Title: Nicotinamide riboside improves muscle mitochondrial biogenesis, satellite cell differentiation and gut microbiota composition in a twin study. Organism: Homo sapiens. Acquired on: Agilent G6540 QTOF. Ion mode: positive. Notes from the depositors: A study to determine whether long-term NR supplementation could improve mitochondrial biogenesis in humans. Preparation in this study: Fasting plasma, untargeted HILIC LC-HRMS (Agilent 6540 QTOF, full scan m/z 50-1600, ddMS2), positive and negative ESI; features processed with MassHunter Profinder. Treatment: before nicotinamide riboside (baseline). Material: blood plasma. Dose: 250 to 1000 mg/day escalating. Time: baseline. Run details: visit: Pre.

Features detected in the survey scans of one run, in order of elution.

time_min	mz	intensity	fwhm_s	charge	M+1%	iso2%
6.27	167.013	6.6e2	15	-	-	-
6.27	557.444	4.0e2	15	-	-	-
6.28	497.422	3.9e2	16	-	-	-
6.29	353.074	8.1e2	4	-	-	-
6.29	225.131	5.8e2	10	-	-	-
6.29	381.079	5.1e2	4	-	-	-
6.29	358.369	3.9e2	6	-	-	-
6.30	239.149	8.6e2	10	-	-	-
6.30	656.045	4.7e2	3	-	-	-
6.30	187.030	4.2e2	2	-	-	-
6.30	123.054	3.9e2	8	-	-	-
6.30	643.271	3.9e2	4	-	-	-
6.31	159.149	1.7e3	3	-	-	-
6.31	152.031	1.3e3	2	-	-	-
6.31	151.047	1.1e3	5	-	-	-
6.31	488.131	1.1e3	2	-	-	-
6.31	809.521	9.8e2	4	1	55	-
6.31	510.112	8.5e2	2	-	-	-
6.31	540.232	8.5e2	2	-	-	-
6.31	199.131	8.4e2	8	-	-	-
6.31	692.114	7.6e2	2	-	-	-
6.31	682.159	7.5e2	2	-	-	-
6.31	102.055	7.0e2	4	-	-	-
6.31	495.132	6.9e2	2	-	-	-
6.31	537.097	6.6e2	3	-	-	-
6.31	337.106	6.4e2	4	-	-	-
6.31	494.009	6.1e2	2	-	-	-
6.31	578.096	5.9e2	3	-	-	-
6.31	439.379	4.7e2	10	-	-	-
6.31	754.615	4.2e2	7	-	-	-
6.31	487.992	3.8e2	3	-	-	-
6.32	191.041	2.0e3	5	-	-	-
6.32	369.047	1.8e3	4	-	-	-
6.32	331.092	1.6e3	4	-	-	-
6.32	499.143	1.0e3	3	-	-	-
6.32	359.090	8.8e2	4	-	-	-
6.32	416.146	5.0e2	6	-	-	-
6.32	646.087	4.0e2	3	-	-	-
6.32	513.415	4.0e2	10	-	-	-
6.33	141.102	4.2e2	5	-	-	-
6.34	309.987	9.1e2	2	-	-	-
6.34	230.122	7.0e2	7	-	-	-
6.34	156.113	4.9e2	17	-	-	-
6.34	196.146	4.5e2	5	-	-	-
6.34	768.639	4.1e2	6	-	-	-
6.34	378.325	3.9e2	4	-	-	-
6.35	136.112	8.4e2	12	-	-	-
6.35	203.063	6.3e2	8	-	-	-
6.35	425.367	5.1e2	50	-	-	-
6.35	170.128	4.7e2	12	-	-	-
6.35	251.154	4.0e2	5	-	-	-
6.36	451.050	6.3e2	4	-	-	-
6.36	181.134	4.1e2	8	-	-	-
6.36	161.092	4.0e2	4	-	-	-
6.37	248.114	8.1e2	2	-	-	-
6.37	251.184	5.1e2	7	-	-	-
6.37	173.091	4.7e2	6	-	-	-
6.38	383.397	9.1e2	7	-	-	-
6.38	316.323	7.6e2	11	-	-	-
6.38	227.177	6.3e2	5	-	-	-
6.38	223.988	4.3e2	5	-	-	-
6.38	157.133	4.2e2	15	-	-	-
6.38	141.065	4.2e2	5	-	-	-
6.39	493.084	6.9e2	4	-	-	-
6.39	336.319	6.4e2	5	-	-	-
6.39	237.233	5.4e2	11	-	-	-
6.39	225.127	4.2e2	4	-	-	-
6.39	155.080	3.9e2	7	-	-	-
6.40	408.368	1.4e3	57	-	-	-
6.40	212.143	8.7e2	24	-	-	-
6.40	266.223	5.0e2	6	-	-	-
6.40	468.090	4.3e2	12	-	-	-
6.40	809.931	4.1e2	6	-	-	-
6.40	382.995	4.1e2	5	-	-	-
6.42	478.063	2.0e3	3	-	-	-
6.42	453.397	5.5e2	34	-	-	-
6.43	1060.010	2.0e3	9	-	-	-
6.43	824.069	1.9e3	2	1	39	-
6.43	823.064	8.3e2	2	-	-	-
6.43	116.034	6.5e2	3	-	-	-
6.43	712.002	5.2e2	12	-	-	-
6.43	1058.000	5.1e2	9	-	-	-
6.44	1382.033	9.6e2	6	-	-	-
6.44	1035.026	9.4e2	7	-	-	-
6.44	713.005	6.9e2	4	-	-	-
6.44	371.076	6.4e2	2	-	-	-
6.44	1381.034	5.9e2	5	-	-	-
6.44	1420.984	5.4e2	5	1	113	65
6.44	1065.992	4.6e2	5	-	-	-
6.44	1059.507	4.2e2	4	-	-	-
6.45	1383.030	1.9e3	6	1	113	103
6.45	1436.951	1.8e3	7	1	122	83
6.45	132.066	1.5e3	4	-	-	-
6.45	344.014	1.2e3	6	-	-	-
6.45	1434.952	7.3e2	6	-	-	-
6.45	395.357	6.6e2	10	-	-	-
6.45	1062.017	6.5e2	9	-	-	-
6.45	56.050	5.3e2	5	-	-	-
6.45	1248.988	4.8e2	5	-	-	-
6.45	702.526	4.5e2	4	-	-	-
6.45	891.990	4.4e2	7	2	111	-
6.45	729.962	4.3e2	5	-	-	-
6.45	538.537	4.0e2	23	-	-	-
6.45	171.149	3.9e2	9	-	-	-
6.45	333.299	3.8e2	12	-	-	-
6.46	690.023	1.5e3	7	-	-	-
6.46	150.076	1.1e3	3	-	-	-
6.46	302.020	7.9e2	9	-	-	-
6.46	364.341	7.5e2	10	-	-	-
6.46	303.026	7.4e2	5	-	-	-
6.46	1081.987	5.1e2	7	-	-	-
6.46	1233.018	4.6e2	5	-	-	-
6.46	1074.978	4.4e2	9	1	96	-
6.46	1222.020	4.0e2	4	-	-	-
6.46	1422.491	4.0e2	4	2	89	-
6.47	1091.946	1.3e3	7	1	104	48
6.47	1435.951	1.1e3	6	-	-	-
6.47	1090.943	1.0e3	6	-	-	-
6.47	1405.013	8.8e2	7	1	112	-
6.47	247.093	8.0e2	4	-	-	-
6.47	72.081	5.1e2	4	-	-	-
6.47	875.512	4.6e2	4	2	106	-
6.47	794.649	4.4e2	49	-	-	-
6.47	541.448	4.0e2	10	-	-	-
6.47	1065.485	3.9e2	4	-	-	-
6.48	157.061	9.1e2	19	-	-	-
6.48	786.956	8.6e2	8	-	-	-
6.48	364.337	8.0e2	4	-	-	-
6.48	381.986	6.4e2	19	-	-	-
6.48	781.636	6.3e2	15	-	-	-
6.48	242.223	5.2e2	5	-	-	-
6.48	243.207	4.5e2	6	-	-	-
6.48	198.158	4.3e2	5	-	-	-
6.48	1063.007	4.0e2	7	-	-	-
6.48	703.512	3.8e2	6	-	-	-
6.49	1061.015	1.7e3	9	-	-	-
6.49	208.133	6.3e2	9	-	-	-
6.49	730.977	5.0e2	7	-	-	-
6.49	813.092	4.7e2	2	-	-	-
6.49	745.932	4.5e2	4	-	-	-
6.49	1076.975	4.3e2	6	1	83	-
6.50	1059.005	1.3e3	8	-	-	-
6.50	487.947	1.2e3	16	1	43	-
6.50	712.997	9.7e2	5	-	-	-
6.50	787.952	7.9e2	8	-	-	-
6.50	227.172	6.2e2	10	-	-	-
6.50	729.971	5.2e2	7	-	-	-
6.50	1113.926	4.6e2	6	-	-	-
6.50	702.537	4.5e2	35	-	-	-
6.51	232.014	7.5e2	6	-	-	-
6.51	628.498	5.1e2	16	-	-	-
6.51	336.318	4.1e2	4	-	-	-
6.52	736.988	6.5e2	8	-	-	-
6.52	389.972	5.4e2	17	-	-	-
6.52	1080.986	4.6e2	10	1	103	86
6.52	129.065	3.9e2	4	-	-	-
6.52	256.174	3.9e2	7	-	-	-
6.53	370.001	6.3e2	15	-	-	-
6.53	354.333	4.6e2	4	-	-	-
6.53	125.069	4.6e2	5	-	-	-
6.53	242.220	4.5e2	15	-	-	-
6.53	322.283	4.4e2	6	-	-	-
6.53	377.327	4.4e2	4	-	-	-
6.53	124.039	4.2e2	10	-	-	-
6.53	285.298	4.0e2	12	-	-	-
6.53	486.960	3.9e2	8	-	-	-
6.54	839.069	9.6e2	4	-	-	-
6.54	102.055	9.3e2	3	-	-	-
6.54	239.148	7.2e2	10	-	-	-
6.54	143.118	6.4e2	9	-	-	-
6.54	141.066	5.9e2	3	-	-	-
6.54	225.130	5.7e2	11	-	-	-
6.54	266.222	5.0e2	15	-	-	-
6.55	494.069	1.8e3	3	-	-	-
6.55	113.070	1.7e3	2	-	-	-
6.55	521.103	1.6e3	3	-	-	-
6.55	867.114	1.0e3	2	1	77	-
6.55	116.070	9.7e2	6	-	-	-
6.55	229.199	8.6e2	5	-	-	-
6.55	70.065	8.3e2	3	-	-	-
6.55	84.044	6.2e2	3	-	-	-
6.55	145.985	4.4e2	26	-	-	-
6.56	219.098	1.3e3	4	-	-	-
6.56	264.118	8.5e2	3	-	-	-
6.56	168.122	8.0e2	8	-	-	-
6.56	378.322	7.3e2	4	-	-	-
6.56	115.086	6.0e2	7	-	-	-
6.56	146.081	5.3e2	13	-	-	-
6.57	358.366	4.4e2	20	-	-	-
6.58	367.991	1.6e3	13	-	-	-
6.58	390.980	6.3e2	9	-	-	-
6.58	349.019	5.7e2	7	-	-	-
6.59	395.353	6.3e2	2	-	-	-
6.59	199.133	5.9e2	3	-	-	-
6.59	658.507	5.4e2	18	-	-	-
6.59	227.154	4.5e2	7	-	-	-
6.59	137.071	4.1e2	4	-	-	-
6.60	288.290	1.4e3	27	-	-	-
6.60	227.173	8.1e2	17	-	-	-
6.60	171.149	4.0e2	5	-	-	-
